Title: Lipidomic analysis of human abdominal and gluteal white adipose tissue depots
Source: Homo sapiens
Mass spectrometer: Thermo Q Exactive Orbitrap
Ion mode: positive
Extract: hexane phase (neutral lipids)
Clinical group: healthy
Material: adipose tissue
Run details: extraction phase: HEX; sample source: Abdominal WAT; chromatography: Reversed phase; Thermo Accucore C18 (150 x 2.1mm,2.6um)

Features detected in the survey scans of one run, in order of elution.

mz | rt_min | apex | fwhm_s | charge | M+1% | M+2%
845.801 | 29.31 | 6.1e4 | 19 | - | - | -
267.232 | 29.36 | 6.4e4 | 67 | - | - | -
878.736 | 29.40 | 1.4e5 | 438 | - | - | -
541.451 | 29.40 | 8.6e4 | 370 | - | - | -
432.282 | 29.40 | 6.6e4 | 13 | - | - | -
468.816 | 29.44 | 1.7e5 | 359 | - | - | -
475.415 | 29.44 | 6.4e4 | 21 | - | - | -
601.472 | 29.49 | 7.1e4 | 67 | - | - | -
365.106 | 29.49 | 7.0e4 | 67 | - | - | -
528.771 | 29.49 | 6.4e4 | 32 | - | - | -
585.529 | 29.53 | 8.2e4 | 134 | - | - | -
352.247 | 29.53 | 7.7e4 | 64 | - | - | -
287.222 | 29.62 | 1.1e5 | 414 | - | - | -
265.180 | 29.62 | 1.1e5 | 422 | - | - | -
638.310 | 29.62 | 8.0e4 | 96 | - | - | -
767.785 | 29.71 | 8.9e4 | 133 | - | - | -
271.116 | 29.71 | 6.8e4 | 29 | - | - | -
556.944 | 29.71 | 6.6e4 | 43 | - | - | -
335.221 | 29.76 | 8.0e4 | 305 | - | - | -
288.956 | 29.80 | 1.2e5 | 359 | - | - | -
587.548 | 29.80 | 8.2e4 | 109 | - | - | -
835.768 | 29.80 | 7.3e4 | 131 | - | - | -
521.382 | 29.85 | 2.6e5 | 424 | - | - | -
687.203 | 29.85 | 8.5e4 | 297 | - | - | -
899.742 | 29.85 | 6.7e4 | 32 | - | - | -
637.561 | 29.85 | 6.4e4 | 19 | - | - | -
342.869 | 29.89 | 2.9e5 | 427 | - | - | -
432.281 | 29.89 | 6.0e4 | 13 | - | - | -
361.856 | 29.89 | 6.0e4 | 19 | - | - | -
454.294 | 29.93 | 1.1e5 | 400 | - | - | -
633.807 | 29.93 | 7.7e4 | 246 | - | - | -
304.249 | 29.93 | 7.4e4 | 64 | - | - | -
255.196 | 29.98 | 6.6e4 | 27 | - | - | -
416.355 | 29.98 | 6.1e4 | 16 | - | - | -
497.425 | 30.02 | 9.2e4 | 387 | - | - | -
792.672 | 30.02 | 6.0e4 | 27 | - | - | -
381.225 | 30.07 | 1.0e5 | 299 | - | - | -
888.805 | 30.07 | 7.3e4 | 22 | - | - | -
740.766 | 30.11 | 1.1e5 | 256 | - | - | -
282.280 | 30.16 | 8.1e4 | 80 | - | - | -
295.212 | 30.16 | 7.5e4 | 96 | - | - | -
726.625 | 30.16 | 7.1e4 | 16 | - | - | -
659.514 | 30.16 | 6.5e4 | 19 | - | - | -
437.876 | 30.20 | 3.6e5 | 470 | - | - | -
739.629 | 30.20 | 7.1e4 | 96 | - | - | -
684.490 | 30.20 | 6.6e4 | 35 | - | - | -
688.522 | 30.25 | 7.3e4 | 38 | - | - | -
455.314 | 30.38 | 1.6e5 | 411 | - | - | -
283.226 | 30.38 | 8.0e4 | 229 | - | - | -
371.885 | 30.38 | 7.4e4 | 192 | - | - | -
514.876 | 30.43 | 6.3e4 | 40 | - | - | -
392.796 | 30.47 | 6.4e4 | 24 | - | - | -
904.755 | 30.47 | 6.2e4 | 16 | - | - | -
442.302 | 30.56 | 2.1e5 | 400 | - | - | -
701.255 | 30.56 | 8.0e4 | 75 | - | - | -
643.836 | 30.56 | 6.9e4 | 19 | - | - | -
427.246 | 30.60 | 6.7e4 | 35 | - | - | -
601.472 | 30.60 | 6.5e4 | 35 | - | - | -
335.256 | 30.60 | 6.1e4 | 21 | - | - | -
565.819 | 30.69 | 9.1e4 | 289 | - | - | -
334.837 | 30.69 | 7.5e4 | 56 | - | - | -
623.305 | 30.69 | 7.3e4 | 29 | - | - | -
352.247 | 30.69 | 7.2e4 | 122 | - | - | -
480.369 | 30.69 | 6.2e4 | 24 | - | - | -
281.211 | 30.69 | 5.8e4 | 16 | - | - | -
640.463 | 30.74 | 7.5e4 | 56 | - | - | -
365.106 | 30.74 | 7.2e4 | 67 | - | - | -
606.788 | 30.78 | 1.4e5 | 365 | - | - | -
522.386 | 30.78 | 8.9e4 | 302 | - | - | -
585.529 | 30.78 | 7.3e4 | 114 | - | - | -
414.851 | 30.78 | 6.3e4 | 37 | - | - | -
439.873 | 30.82 | 1.2e5 | 408 | - | - | -
267.232 | 30.82 | 6.9e4 | 93 | - | - | -
638.310 | 30.82 | 6.3e4 | 37 | - | - | -
654.568 | 30.91 | 6.3e4 | 27 | - | - | -
726.625 | 30.96 | 6.5e4 | 19 | - | - | -
364.342 | 31.00 | 1.3e5 | 489 | - | - | -
284.911 | 31.05 | 2.5e5 | 422 | - | - | -
271.116 | 31.05 | 7.3e4 | 85 | - | - | -
570.438 | 31.09 | 7.7e4 | 96 | - | - | -
269.137 | 31.09 | 6.4e4 | 53 | - | - | -
846.485 | 31.14 | 7.5e4 | 112 | - | - | -
596.900 | 31.14 | 6.9e4 | 24 | - | - | -
736.610 | 31.14 | 6.7e4 | 37 | - | - | -
284.994 | 31.18 | 1.4e5 | 400 | - | - | -
672.778 | 31.18 | 1.1e5 | 294 | - | - | -
286.908 | 31.18 | 7.7e4 | 310 | - | - | -
865.769 | 31.22 | 8.2e4 | 35 | - | - | -
251.163 | 31.31 | 9.6e4 | 335 | - | - | -
834.756 | 31.36 | 7.1e4 | 45 | - | - | -
255.159 | 31.36 | 7.0e4 | 69 | - | - | -
414.850 | 31.36 | 6.7e4 | 21 | - | - | -
675.416 | 31.40 | 6.0e4 | 19 | - | - | -
410.857 | 31.45 | 5.8e5 | 411 | - | - | -
450.358 | 31.45 | 7.8e4 | 19 | - | - | -
601.472 | 31.49 | 6.2e4 | 29 | - | - | -
430.244 | 31.53 | 1.9e5 | 288 | - | - | -
377.327 | 31.53 | 1.1e5 | 416 | - | - | -
450.896 | 31.53 | 1.0e5 | 240 | - | - | -
371.327 | 31.53 | 8.2e4 | 66 | - | - | -
436.859 | 31.53 | 6.5e4 | 21 | - | - | -
740.639 | 31.53 | 6.5e4 | 35 | - | - | -
659.514 | 31.53 | 6.2e4 | 53 | - | - | -
441.298 | 31.58 | 6.8e5 | 416 | - | - | -
309.204 | 31.58 | 2.0e5 | 427 | - | - | -
569.434 | 31.58 | 2.0e5 | 269 | - | - | -
549.414 | 31.58 | 1.4e5 | 473 | - | - | -
255.232 | 31.58 | 1.4e5 | 504 | - | - | -
268.199 | 31.58 | 1.0e5 | 416 | - | - | -
575.848 | 31.58 | 8.1e4 | 210 | - | - | -
303.290 | 31.58 | 6.4e4 | 112 | - | - | -
742.763 | 31.62 | 1.1e5 | 251 | - | - | -
293.173 | 31.62 | 1.0e5 | 302 | - | - | -
442.370 | 31.62 | 8.8e4 | 74 | - | - | -
336.238 | 31.62 | 7.7e4 | 299 | - | - | -
587.548 | 31.62 | 7.2e4 | 69 | - | - | -
282.280 | 31.62 | 6.8e4 | 58 | - | - | -
493.123 | 31.62 | 6.2e4 | 27 | - | - | -
335.256 | 31.62 | 6.2e4 | 13 | - | - | -
490.870 | 31.67 | 4.0e5 | 256 | - | - | -
682.807 | 31.67 | 3.4e5 | 253 | - | - | -
604.791 | 31.67 | 1.4e5 | 354 | - | - | -
553.460 | 31.67 | 1.3e5 | 343 | - | - | -
352.984 | 31.67 | 7.9e4 | 205 | - | - | -
628.552 | 31.67 | 6.9e4 | 13 | - | - | -
304.249 | 31.67 | 6.2e4 | 27 | - | - | -
413.238 | 31.67 | 6.2e4 | 149 | - | - | -
393.299 | 31.71 | 8.4e5 | 419 | - | - | -
354.895 | 31.71 | 3.8e5 | 294 | - | - | -
412.854 | 31.71 | 3.8e5 | 400 | - | - | -
684.804 | 31.71 | 1.9e5 | 251 | - | - | -
659.288 | 31.71 | 1.5e5 | 364 | - | - | -
385.235 | 31.71 | 1.4e5 | 411 | - | - | -
274.882 | 31.71 | 1.2e5 | 379 | - | - | -
289.178 | 31.71 | 8.7e4 | 267 | - | - | -
767.785 | 31.71 | 7.7e4 | 61 | - | - | -
478.928 | 31.71 | 7.6e4 | 221 | - | - | -
672.527 | 31.71 | 6.9e4 | 93 | - | - | -
1042.804 | 31.71 | 6.5e4 | 35 | - | - | -
325.200 | 31.76 | 7.1e4 | 35 | - | - | -
712.609 | 31.76 | 6.9e4 | 43 | - | - | -
385.155 | 31.80 | 1.7e5 | 378 | - | - | -
488.957 | 31.80 | 1.2e5 | 253 | - | - | -
478.179 | 31.80 | 9.2e4 | 356 | - | - | -
648.463 | 31.80 | 7.3e4 | 66 | - | - | -
643.836 | 31.80 | 7.0e4 | 50 | - | - | -
701.255 | 31.80 | 6.6e4 | 56 | - | - | -
295.213 | 31.80 | 6.0e4 | 24 | - | - | -
429.262 | 31.84 | 1.9e5 | 381 | - | - | -
426.219 | 31.89 | 8.4e4 | 251 | - | - | -
916.796 | 31.89 | 8.1e4 | 106 | - | - | -
478.845 | 31.93 | 4.8e5 | 367 | - | - | -
614.820 | 31.93 | 3.8e5 | 280 | - | - | -
548.829 | 31.93 | 2.8e5 | 294 | - | - | -
750.794 | 31.93 | 2.4e5 | 234 | - | - | -
391.108 | 31.93 | 1.9e5 | 307 | - | - | -
818.782 | 31.93 | 1.9e5 | 202 | - | - | -
954.757 | 31.93 | 1.1e5 | 184 | - | - | -
299.147 | 31.93 | 1.0e5 | 226 | - | - | -
640.587 | 31.93 | 9.9e4 | 331 | - | - | -
792.672 | 31.93 | 8.7e4 | 82 | - | - | -
432.281 | 31.93 | 7.2e4 | 109 | - | - | -
895.718 | 31.93 | 6.1e4 | 16 | - | - | -
685.437 | 31.98 | 2.3e5 | 392 | - | - | -
886.767 | 31.98 | 1.2e5 | 184 | - | - | -
532.900 | 31.98 | 7.7e4 | 56 | - | - | -
684.490 | 31.98 | 5.6e4 | 24 | - | - | -
752.792 | 32.02 | 1.7e5 | 213 | - | - | -
674.775 | 32.02 | 1.3e5 | 310 | - | - | -
507.860 | 32.02 | 1.0e5 | 270 | - | - | -
267.158 | 32.02 | 8.6e4 | 297 | - | - | -
261.077 | 32.07 | 1.6e5 | 408 | - | - | -
337.235 | 32.07 | 1.1e5 | 370 | - | - | -
271.116 | 32.07 | 7.1e4 | 45 | - | - | -
672.527 | 32.07 | 6.5e4 | 21 | - | - | -
252.189 | 32.11 | 1.5e5 | 518 | - | - | -
311.257 | 32.11 | 1.2e5 | 435 | - | - | -
464.912 | 32.15 | 9.3e4 | 229 | - | - | -
616.817 | 32.20 | 2.3e5 | 278 | - | - | -
480.841 | 32.24 | 3.0e5 | 351 | - | - | -
892.794 | 32.24 | 1.5e5 | 378 | - | - | -
279.180 | 32.24 | 1.0e5 | 435 | - | - | -
586.871 | 32.24 | 7.3e4 | 85 | - | - | -
834.719 | 32.24 | 6.3e4 | 19 | - | - | -
352.898 | 32.29 | 1.2e6 | 307 | - | - | -
686.440 | 32.29 | 1.2e5 | 378 | - | - | -
699.797 | 32.29 | 9.6e4 | 278 | - | - | -
575.504 | 32.29 | 7.7e4 | 35 | - | - | -
476.330 | 32.29 | 7.6e4 | 16 | - | - | -
371.885 | 32.29 | 7.6e4 | 64 | - | - | -
295.212 | 32.29 | 7.0e4 | 19 | - | - | -
546.832 | 32.33 | 4.4e5 | 299 | - | - | -
425.215 | 32.33 | 3.4e5 | 435 | - | - | -
394.302 | 32.33 | 2.2e5 | 419 | - | - | -
570.437 | 32.33 | 8.4e4 | 66 | - | - | -
601.472 | 32.33 | 6.8e4 | 19 | - | - | -
832.242 | 32.33 | 6.7e4 | 27 | - | - | -
470.334 | 32.38 | 9.0e4 | 299 | - | - | -
421.889 | 32.42 | 1.3e5 | 234 | - | - | -
820.779 | 32.42 | 1.2e5 | 216 | - | - | -
918.811 | 32.42 | 9.0e4 | 93 | - | - | -
633.807 | 32.42 | 6.6e4 | 16 | - | - | -
890.780 | 32.46 | 1.9e5 | 313 | 1 | 77 | -
631.810 | 32.46 | 1.2e5 | 384 | - | - | -
836.734 | 32.46 | 8.6e4 | 202 | - | - | -
505.864 | 32.51 | 3.3e5 | 462 | - | - | -
573.851 | 32.51 | 2.7e5 | 256 | - | - | -
641.839 | 32.51 | 2.3e5 | 229 | - | - | -
369.888 | 32.51 | 2.3e5 | 489 | - | - | -
350.988 | 32.51 | 2.3e5 | 324 | - | - | -
709.826 | 32.51 | 2.0e5 | 218 | - | - | -
888.766 | 32.51 | 1.6e5 | 216 | - | - | -
864.765 | 32.51 | 1.5e5 | 364 | - | - | -
777.813 | 32.51 | 1.4e5 | 200 | - | - | -
845.801 | 32.51 | 1.2e5 | 165 | - | - | -
643.836 | 32.51 | 9.3e4 | 21 | - | - | -
654.568 | 32.51 | 8.0e4 | 56 | - | - | -
291.195 | 32.51 | 6.5e4 | 35 | - | - | -
304.300 | 32.55 | 1.5e6 | 586 | 1 | 25 | -
326.378 | 32.55 | 1.4e6 | 586 | 1 | 24 | -
488.873 | 32.55 | 1.3e6 | 264 | - | - | -
556.861 | 32.55 | 1.1e6 | 210 | - | - | -
429.241 | 32.55 | 6.9e5 | 286 | - | - | -
259.133 | 32.55 | 5.6e5 | 77 | - | - | -
422.882 | 32.55 | 5.5e5 | 283 | - | - | -
332.331 | 32.55 | 3.4e5 | 576 | 1 | 27 | -
349.061 | 32.55 | 2.5e5 | 414 | - | - | -
311.929 | 32.55 | 2.4e5 | 275 | - | - | -
348.991 | 32.55 | 2.4e5 | 321 | - | - | -
342.374 | 32.55 | 1.6e5 | 526 | - | - | -
862.750 | 32.55 | 1.4e5 | 348 | - | - | -
281.174 | 32.55 | 1.3e5 | 446 | - | - | -
258.136 | 32.55 | 1.2e5 | 251 | - | - | -
493.123 | 32.55 | 1.1e5 | 16 | - | - | -
913.785 | 32.55 | 1.0e5 | 69 | - | - | -
303.158 | 32.55 | 8.4e4 | 216 | - | - | -
893.799 | 32.55 | 8.0e4 | 114 | - | - | -
585.529 | 32.55 | 7.2e4 | 21 | - | - | -
863.793 | 32.55 | 6.6e4 | 19 | - | - | -
624.848 | 32.60 | 1.1e6 | 184 | - | - | -
447.905 | 32.60 | 1.0e6 | 27 | - | - | -
692.836 | 32.60 | 9.2e5 | 141 | - | - | -
270.978 | 32.60 | 8.2e5 | 29 | - | - | -
515.893 | 32.60 | 8.2e5 | 19 | - | - | -
583.880 | 32.60 | 7.4e5 | 16 | - | - | -
760.823 | 32.60 | 7.3e5 | 109 | - | - | -
423.200 | 32.60 | 7.1e5 | 224 | 1 | 22 | -
451.231 | 32.60 | 6.6e5 | 242 | 1 | 20 | -
379.917 | 32.60 | 6.3e5 | 32 | - | - | -
828.810 | 32.60 | 6.1e5 | 16 | - | - | -
719.855 | 32.60 | 5.9e5 | 16 | - | - | -
651.867 | 32.60 | 5.9e5 | 16 | - | - | -
896.798 | 32.60 | 5.1e5 | 13 | - | - | -
299.111 | 32.60 | 5.0e5 | 440 | - | - | -
787.842 | 32.60 | 4.6e5 | 13 | - | - | -
558.858 | 32.60 | 4.2e5 | 213 | - | - | -
964.785 | 32.60 | 4.0e5 | 13 | - | - | -
855.829 | 32.60 | 3.9e5 | 13 | - | - | -
799.831 | 32.60 | 3.5e5 | 8 | - | - | -
365.106 | 32.60 | 3.5e5 | 16 | - | - | -
365.278 | 32.60 | 3.3e5 | 16 | - | - | -
626.845 | 32.60 | 3.1e5 | 181 | - | - | -
923.816 | 32.60 | 3.0e5 | 13 | - | - | -
1032.772 | 32.60 | 3.0e5 | 11 | - | - | -
833.825 | 32.60 | 2.9e5 | 8 | - | - | -
343.296 | 32.60 | 2.8e5 | 526 | - | - | -
694.833 | 32.60 | 2.8e5 | 120 | - | - | -
762.821 | 32.60 | 2.8e5 | 69 | - | - | -
991.804 | 32.60 | 2.8e5 | 13 | - | - | -
1100.760 | 32.60 | 2.4e5 | 16 | - | - | -
340.358 | 32.60 | 2.3e5 | 581 | - | - | -
417.346 | 32.60 | 2.2e5 | 184 | - | - | -
830.808 | 32.60 | 2.2e5 | 53 | - | - | -
779.346 | 32.60 | 2.2e5 | 11 | - | - | -
1059.791 | 32.60 | 2.0e5 | 11 | - | - | -
479.262 | 32.60 | 2.0e5 | 21 | - | - | -
304.155 | 32.60 | 2.0e5 | 583 | - | - | -
294.241 | 32.60 | 1.7e5 | 16 | - | - | -
651.336 | 32.60 | 1.5e5 | 163 | - | - | -
271.189 | 32.60 | 1.2e5 | 181 | - | - | -
623.305 | 32.60 | 1.2e5 | 88 | - | - | -
1110.789 | 32.64 | 1.3e6 | 11 | - | - | -
736.858 | 32.64 | 1.3e6 | 11 | - | - | -
804.846 | 32.64 | 9.8e5 | 11 | - | - | -
872.833 | 32.64 | 9.5e5 | 11 | - | - | -
256.962 | 32.64 | 8.9e5 | 16 | - | - | -
1178.777 | 32.64 | 8.8e5 | 11 | - | - | -
940.821 | 32.64 | 7.4e5 | 11 | - | - | -
273.168 | 32.64 | 6.8e5 | 21 | 1 | 15 | -
668.871 | 32.64 | 6.4e5 | 11 | - | - | -
460.925 | 32.64 | 6.4e5 | 13 | - | - | -
528.913 | 32.64 | 4.5e5 | 11 | - | - | -
351.100 | 32.64 | 4.3e5 | 35 | 1 | 24 | -
596.900 | 32.64 | 3.9e5 | 11 | - | - | -
474.941 | 32.64 | 3.7e5 | 13 | - | - | -
664.887 | 32.64 | 3.7e5 | 11 | - | - | -
765.837 | 32.64 | 3.5e5 | 11 | - | - | -
542.928 | 32.64 | 3.2e5 | 13 | - | - | -
392.937 | 32.64 | 3.2e5 | 13 | - | - | -
935.806 | 32.64 | 3.0e5 | 8 | - | - | -
732.875 | 32.64 | 2.7e5 | 11 | - | - | -
610.916 | 32.64 | 2.6e5 | 19 | - | - | -
678.903 | 32.64 | 2.6e5 | 13 | - | - | -
406.953 | 32.64 | 2.4e5 | 13 | - | - | -
800.862 | 32.64 | 2.3e5 | 11 | - | - | -
257.136 | 32.64 | 2.1e5 | 24 | - | - | -
746.890 | 32.64 | 1.9e5 | 11 | - | - | -
261.111 | 32.64 | 1.8e5 | 82 | - | - | -
492.885 | 32.64 | 1.6e5 | 11 | - | - | -
317.115 | 32.64 | 1.6e5 | 56 | - | - | -
331.210 | 32.64 | 1.4e5 | 13 | - | - | -
936.840 | 32.64 | 1.3e5 | 11 | - | - | -
457.277 | 32.64 | 1.2e5 | 35 | - | - | -
315.178 | 32.64 | 1.0e5 | 19 | - | - | -
261.131 | 32.64 | 9.8e4 | 19 | - | - | -
301.162 | 32.64 | 9.0e4 | 21 | - | - | -
368.883 | 32.69 | 1.4e6 | 16 | - | - | -
436.871 | 32.69 | 1.3e6 | 16 | - | - | -
446.888 | 32.69 | 1.2e6 | 13 | - | - | -
504.859 | 32.69 | 1.2e6 | 16 | - | - | -
378.901 | 32.69 | 9.9e5 | 11 | - | - | -
572.847 | 32.69 | 9.4e5 | 16 | - | - | -
514.876 | 32.69 | 9.0e5 | 13 | - | - | -
582.863 | 32.69 | 7.5e5 | 13 | - | - | -
640.834 | 32.69 | 7.0e5 | 13 | - | - | -
708.821 | 32.69 | 6.2e5 | 13 | - | - | -
776.808 | 32.69 | 5.7e5 | 11 | - | - | -
650.851 | 32.69 | 5.6e5 | 13 | - | - | -
844.796 | 32.69 | 4.7e5 | 11 | - | - | -
718.839 | 32.69 | 4.6e5 | 11 | - | - | -
786.826 | 32.69 | 4.5e5 | 11 | - | - | -
854.813 | 32.69 | 3.9e5 | 11 | - | - | -
912.783 | 32.69 | 3.5e5 | 11 | - | - | -
980.770 | 32.69 | 3.0e5 | 11 | - | - | -
310.913 | 32.69 | 2.7e5 | 11 | - | - | -
1048.757 | 32.69 | 2.3e5 | 8 | - | - | -
399.179 | 32.69 | 2.2e5 | 16 | - | - | -
255.978 | 32.69 | 2.1e5 | 11 | - | - | -
990.789 | 32.69 | 1.9e5 | 11 | - | - | -
1116.746 | 32.69 | 1.8e5 | 8 | - | - | -
612.882 | 32.69 | 1.3e5 | 19 | - | - | -
257.147 | 32.69 | 1.2e5 | 13 | - | - | -
255.220 | 32.69 | 1.0e5 | 16 | - | - | -
272.945 | 32.73 | 3.0e5 | 24 | 1 | 14 | 13
408.920 | 32.73 | 2.3e5 | 21 | - | - | -
340.930 | 32.73 | 1.7e5 | 85 | - | - | -
680.870 | 32.73 | 1.0e5 | 16 | - | - | -
476.908 | 32.78 | 1.5e5 | 24 | - | - | -
544.895 | 32.78 | 1.4e5 | 24 | - | - | -
292.172 | 32.78 | 1.1e5 | 16 | - | - | -
314.098 | 32.78 | 8.4e4 | 11 | - | - | -
258.111 | 32.78 | 7.4e4 | 16 | - | - | -
617.143 | 32.78 | 5.9e4 | 13 | - | - | -
355.012 | 32.78 | 4.4e4 | 13 | - | - | -
255.064 | 32.78 | 4.0e4 | 22 | - | - | -
578.804 | 32.82 | 1.6e5 | 16 | - | - | -
550.853 | 32.82 | 1.2e5 | 16 | - | - | -
646.790 | 32.82 | 1.2e5 | 16 | - | - | -
714.779 | 32.82 | 1.1e5 | 13 | - | - | -
252.160 | 32.82 | 8.8e4 | 35 | - | - | -
618.840 | 32.82 | 8.1e4 | 11 | - | - | -
782.767 | 32.82 | 8.0e4 | 11 | - | - | -
252.124 | 32.82 | 6.2e4 | 30 | - | - | -
453.862 | 32.82 | 4.9e4 | 13 | - | - | -
306.852 | 32.86 | 4.5e5 | 22 | - | - | -
374.840 | 32.86 | 2.8e5 | 19 | - | - | -
442.828 | 32.86 | 2.5e5 | 19 | - | - | -
510.816 | 32.86 | 2.0e5 | 16 | - | - | -
414.877 | 32.86 | 1.3e5 | 19 | - | - | -
482.865 | 32.86 | 1.2e5 | 16 | - | - | -
254.139 | 32.86 | 1.1e5 | 41 | - | - | -
516.773 | 32.86 | 8.3e4 | 11 | - | - | -
702.805 | 32.86 | 7.9e4 | 11 | - | - | -
686.827 | 32.86 | 6.7e4 | 11 | - | - | -
655.816 | 32.86 | 6.4e4 | 33 | - | - | -
629.401 | 32.86 | 5.5e4 | 27 | - | - | -
611.790 | 32.86 | 5.3e4 | 22 | - | - | -
815.261 | 32.86 | 4.6e4 | 30 | - | - | -
620.395 | 32.86 | 4.4e4 | 19 | - | - | -
317.886 | 32.86 | 4.2e4 | 16 | - | - | -
308.848 | 32.86 | 4.2e4 | 11 | - | - | -
782.241 | 32.86 | 4.0e4 | 22 | - | - | -
647.411 | 32.86 | 3.7e4 | 30 | - | - | -
826.268 | 32.86 | 3.7e4 | 38 | - | - | -
848.531 | 32.86 | 3.1e4 | 52 | - | - | -
314.278 | 32.86 | 2.8e4 | 33 | - | - | -
284.871 | 32.91 | 3.1e5 | 24 | - | - | -
424.898 | 32.91 | 1.8e5 | 24 | - | - | -
346.889 | 32.91 | 1.8e5 | 19 | - | - | -
426.802 | 32.91 | 1.2e5 | 16 | - | - | -
566.830 | 32.91 | 1.1e5 | 16 | - | - | -
448.785 | 32.91 | 9.4e4 | 13 | - | - | -
634.818 | 32.91 | 8.3e4 | 13 | - | - | -
593.546 | 32.91 | 7.4e4 | 27 | 3 | 65 | -
673.627 | 32.91 | 6.7e4 | 35 | - | - | -
673.427 | 32.91 | 6.7e4 | 44 | - | - | -
578.870 | 32.91 | 6.7e4 | 16 | - | - | -
322.826 | 32.91 | 6.5e4 | 16 | - | - | -
664.822 | 32.91 | 6.4e4 | 19 | - | - | -
420.834 | 32.91 | 6.4e4 | 16 | - | - | -
